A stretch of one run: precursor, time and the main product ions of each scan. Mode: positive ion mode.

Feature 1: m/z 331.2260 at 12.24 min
329.1870 100
193.0844 97
329.2989 68
270.2003 64
313.1406 52
105.0673 50
252.7540 48
240.2596 47
242.1081 47
123.8475 44
212.1259 42
243.1249 42
312.2783 40
230.0900 38

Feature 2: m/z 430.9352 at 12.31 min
158.9629 100
226.9498 24
90.9727 22
303.2007 20
429.3013 17
429.2571 17
133.1049 16
253.1260 16
313.1549 16
317.2434 15
181.0831 15
174.0182 15
235.1445 15
236.1007 15

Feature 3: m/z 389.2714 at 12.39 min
387.2288 100
387.2620 66
331.1902 58
233.1227 54
221.8528 51
221.1076 50
287.1613 50
331.2604 49
215.0411 48
334.1794 48
188.9877 46
109.0691 45
189.0791 45
203.0338 41

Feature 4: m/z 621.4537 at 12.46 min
619.3495 100
216.9142 86
237.1077 86
238.1909 82
619.4440 81
455.6942 79
520.5739 73
585.3742 71
286.7828 70
619.4832 69
235.1451 68
182.1854 65
282.3275 65
505.4090 65

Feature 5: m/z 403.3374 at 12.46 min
233.1554 100
168.1528 93
401.2952 89
215.1426 87
263.1667 87
347.1938 85
203.1012 83
224.1330 83
106.0612 81
275.1400 81
401.1741 81
359.1856 80
401.2227 80
207.1404 76

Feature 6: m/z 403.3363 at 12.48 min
293.1511 100
203.0983 90
401.3139 90
337.2336 89
302.2410 82
347.1643 82
137.0580 80
329.1905 80
245.1556 79
277.1774 79
335.1978 79
193.0484 77
343.2737 77
313.1856 75

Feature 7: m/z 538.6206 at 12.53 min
536.5739 100
284.2965 66
256.2657 37
286.3045 36
282.3207 31
536.3068 25
284.7140 24
413.3103 24
492.5518 24
495.2593 23
415.2549 23
535.6061 23
111.1176 23
493.1794 22

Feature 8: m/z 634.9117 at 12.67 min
226.9495 100
158.9647 32
362.9211 17
227.9553 11
362.9420 10
567.3341 9
633.3676 9
228.9485 8
349.2055 7
360.3035 7
211.0954 7
310.1332 7
358.2114 7
633.3746 7

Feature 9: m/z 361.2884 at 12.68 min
226.9468 100
158.9677 91
303.1799 58
344.1635 58
293.1447 54
359.2377 53
229.1371 49
359.2085 48
258.0965 46
122.0930 45
317.2009 45
208.0670 44
303.2422 44
295.1348 43

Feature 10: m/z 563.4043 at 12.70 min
226.9496 100
158.9630 67
561.4224 29
284.2928 25
362.9305 25
561.3398 23
560.4374 20
237.1205 12
527.3723 12
251.1320 12
282.3086 12
507.5422 12
235.1233 12
321.2355 12

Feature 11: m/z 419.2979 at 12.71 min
417.2545 100
193.0819 68
417.3026 66
357.2916 55
403.1687 54
155.0681 53
291.2330 51
331.3109 50
359.2106 50
319.0331 48
361.2159 48
116.0493 47
123.1224 46
216.9189 46

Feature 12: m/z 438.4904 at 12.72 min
186.1848 100
412.9871 50
123.1208 47
297.0154 45
264.1077 43
304.2556 43
436.2632 43
436.3437 40
155.0619 37
178.0854 37
285.1108 37
305.1693 37
203.1507 37
224.0859 37

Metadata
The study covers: Acropora, Porites
Acquired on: maXis
Method: maXis qTOF positive mode
Setting: Starbuck island
Transect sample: E
Material: coral or algae tissue disc
Extract: 70% methanol
Study: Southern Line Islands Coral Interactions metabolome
